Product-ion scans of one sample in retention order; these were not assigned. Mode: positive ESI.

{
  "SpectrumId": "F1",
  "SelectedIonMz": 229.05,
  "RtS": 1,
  "peaks": [[151.04, 100], [211.12, 43], [130.01, 40], [187.04, 26], [107.89, 24], [172.75, 24], [205.74, 22], [104.91, 20], [168.98, 17], [201.01, 15]]
}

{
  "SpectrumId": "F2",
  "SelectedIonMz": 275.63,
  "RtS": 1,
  "peaks": [[239.99, 100], [238.10, 58], [239.34, 19], [248.20, 16], [144.66, 11], [258.13, 10], [202.12, 9], [216.88, 9], [252.78, 9], [257.04, 8]]
}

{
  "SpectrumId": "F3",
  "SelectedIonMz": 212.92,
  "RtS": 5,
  "peaks": [[194.96, 100], [176.88, 13], [163.19, 7], [96.57, 6], [196.15, 6], [149.12, 6], [170.96, 4], [80.88, 3], [156.00, 3], [130.93, 3]]
}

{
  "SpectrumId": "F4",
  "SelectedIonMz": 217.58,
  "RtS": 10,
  "peaks": [[154.89, 100], [129.89, 98], [173.07, 50], [190.05, 44], [200.14, 40], [203.12, 34], [199.09, 34], [146.97, 32], [111.87, 29], [128.80, 23]]
}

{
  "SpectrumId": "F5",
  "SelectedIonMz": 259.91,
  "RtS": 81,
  "peaks": [[242.18, 100], [203.91, 89], [223.94, 82], [235.79, 72], [236.77, 60], [165.69, 47], [256.08, 44], [104.80, 43], [189.07, 29], [176.05, 25]]
}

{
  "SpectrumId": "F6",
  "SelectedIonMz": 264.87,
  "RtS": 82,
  "peaks": [[241.62, 100], [255.59, 34], [183.29, 27], [246.65, 11], [225.68, 9], [183.95, 9], [241.01, 8], [192.47, 5], [259.25, 4], [174.33, 4]]
}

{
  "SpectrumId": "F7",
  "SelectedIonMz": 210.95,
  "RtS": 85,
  "peaks": [[210.71, 100], [200.66, 64], [205.67, 58], [192.78, 56], [160.54, 30], [182.89, 25], [190.98, 22], [208.65, 20], [201.68, 19], [204.75, 18]]
}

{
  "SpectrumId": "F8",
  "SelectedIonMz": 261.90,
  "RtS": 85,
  "peaks": [[238.64, 100], [256.25, 48], [243.96, 10], [233.88, 6], [245.44, 5], [216.07, 5], [252.77, 3], [147.98, 3], [235.64, 3], [203.90, 3]]
}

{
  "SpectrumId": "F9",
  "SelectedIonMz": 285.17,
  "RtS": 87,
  "peaks": [[235.08, 100], [261.62, 63], [256.71, 46], [279.52, 26], [239.05, 21], [255.25, 21], [260.59, 19], [274.11, 16], [274.74, 15], [208.58, 15]]
}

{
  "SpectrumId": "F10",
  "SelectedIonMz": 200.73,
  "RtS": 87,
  "peaks": [[189.71, 100], [184.08, 69], [190.71, 60], [73.79, 26], [200.79, 23], [154.92, 23], [196.78, 21], [168.03, 18], [141.08, 17], [172.90, 15]]
}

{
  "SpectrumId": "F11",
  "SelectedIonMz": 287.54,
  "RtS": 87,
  "peaks": [[210.64, 100], [268.77, 68], [263.76, 60], [264.68, 56], [282.55, 55], [281.57, 45], [193.01, 39], [258.77, 37], [277.71, 31], [276.33, 26]]
}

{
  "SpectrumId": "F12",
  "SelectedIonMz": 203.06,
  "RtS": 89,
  "peaks": [[156.95, 100], [174.72, 12], [59.76, 12], [143.83, 11], [115.93, 10], [184.84, 8], [192.57, 4], [190.70, 3], [85.82, 2], [160.86, 2]]
}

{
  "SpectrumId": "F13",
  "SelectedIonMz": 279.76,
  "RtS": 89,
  "peaks": [[256.85, 100], [274.63, 91], [203.59, 62], [217.69, 57], [261.74, 49], [219.93, 40], [261.07, 38], [273.67, 28], [268.02, 25], [270.64, 24]]
}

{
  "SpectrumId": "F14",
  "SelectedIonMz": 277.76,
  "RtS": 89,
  "peaks": [[260.15, 100], [259.08, 95], [219.73, 83], [233.99, 65], [254.73, 52], [272.56, 52], [218.54, 42], [232.08, 33], [223.59, 31], [277.67, 31]]
}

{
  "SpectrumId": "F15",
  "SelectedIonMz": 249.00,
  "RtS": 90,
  "peaks": [[225.67, 100], [243.19, 23], [188.85, 12], [218.87, 6], [231.01, 5], [172.79, 4], [176.67, 3], [190.89, 2]]
}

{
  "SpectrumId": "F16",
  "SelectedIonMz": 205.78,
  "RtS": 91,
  "peaks": [[200.68, 100], [182.71, 8], [127.73, 4], [180.78, 3]]
}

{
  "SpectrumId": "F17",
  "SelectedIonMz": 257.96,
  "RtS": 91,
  "peaks": [[234.69, 100], [233.91, 20], [247.61, 15], [252.42, 9], [229.87, 3]]
}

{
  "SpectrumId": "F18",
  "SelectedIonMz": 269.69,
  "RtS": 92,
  "peaks": [[246.74, 100], [264.28, 48], [245.78, 46], [209.80, 40], [251.01, 33], [251.96, 27], [211.39, 19], [208.86, 18], [258.68, 17], [240.84, 15]]
}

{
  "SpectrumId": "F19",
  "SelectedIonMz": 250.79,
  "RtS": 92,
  "peaks": [[227.61, 100], [245.36, 25], [190.78, 15], [220.93, 9], [164.71, 7], [236.71, 7], [250.89, 6], [232.96, 6], [174.80, 5], [244.32, 5]]
}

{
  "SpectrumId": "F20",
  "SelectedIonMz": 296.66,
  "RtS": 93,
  "peaks": [[235.69, 100], [268.93, 79], [219.74, 68], [286.40, 64], [273.76, 31], [278.17, 31], [291.57, 27], [198.81, 27], [238.01, 27], [285.64, 23]]
}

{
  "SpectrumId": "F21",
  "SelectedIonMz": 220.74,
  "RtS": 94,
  "peaks": [[144.63, 100], [215.54, 27], [126.84, 19], [197.77, 14], [201.99, 12], [202.87, 12], [173.99, 10], [178.68, 9], [210.47, 9], [220.79, 8]]
}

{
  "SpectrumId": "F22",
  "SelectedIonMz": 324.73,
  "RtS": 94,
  "peaks": [[301.69, 100], [295.41, 17], [301.00, 16], [319.18, 11], [318.42, 8], [324.68, 6], [279.05, 5], [310.40, 5], [296.88, 5], [314.76, 4]]
}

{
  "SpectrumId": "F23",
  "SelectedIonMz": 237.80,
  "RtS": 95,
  "peaks": [[223.66, 100], [232.36, 11], [214.76, 7]]
}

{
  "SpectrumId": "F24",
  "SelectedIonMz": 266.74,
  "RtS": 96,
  "peaks": [[149.90, 100], [243.62, 35], [208.64, 16], [256.71, 10], [255.48, 10], [261.47, 10], [150.99, 9], [134.89, 8], [252.69, 7], [248.85, 6]]
}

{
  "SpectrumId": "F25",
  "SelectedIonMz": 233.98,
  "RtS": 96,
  "peaks": [[233.58, 100], [215.91, 94], [171.95, 34], [210.87, 32], [228.57, 30], [188.20, 24], [174.07, 24], [230.71, 21], [201.95, 20], [219.81, 19]]
}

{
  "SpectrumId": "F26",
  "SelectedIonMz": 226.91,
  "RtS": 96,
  "peaks": [[212.64, 100], [190.66, 41], [221.52, 33], [208.88, 30], [166.74, 28], [216.67, 20], [198.78, 15], [164.58, 13], [226.84, 13], [220.69, 12]]
}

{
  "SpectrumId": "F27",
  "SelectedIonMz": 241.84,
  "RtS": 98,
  "peaks": [[227.72, 100], [231.85, 51], [241.67, 42], [218.73, 32], [223.95, 26], [199.27, 22], [221.69, 18], [165.83, 17], [233.57, 14], [236.67, 13]]
}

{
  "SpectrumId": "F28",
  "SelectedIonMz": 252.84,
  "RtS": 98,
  "peaks": [[229.68, 100], [234.77, 100], [247.63, 92], [238.66, 41], [252.79, 20], [174.94, 14], [246.71, 11], [192.89, 10], [242.73, 9], [249.30, 9]]
}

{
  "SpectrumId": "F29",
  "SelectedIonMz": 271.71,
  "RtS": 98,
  "peaks": [[266.43, 100], [254.11, 85], [248.73, 67], [257.64, 60], [211.74, 45], [227.18, 38], [253.13, 35], [262.62, 31], [261.45, 31], [213.14, 28]]
}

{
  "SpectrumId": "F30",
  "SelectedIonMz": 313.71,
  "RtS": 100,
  "peaks": [[299.62, 100], [307.34, 57], [289.73, 52], [290.71, 27], [308.33, 23], [294.67, 8], [306.34, 7], [254.57, 3], [284.74, 3], [277.00, 3]]
}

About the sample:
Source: Hyalidium penicilliforme
Instrument: LTQ Advantage Max spectrometer
Method: LTQ Advantage Max
Dataset: Cyanobacteria, Hyalidium penicilliforme
Accession: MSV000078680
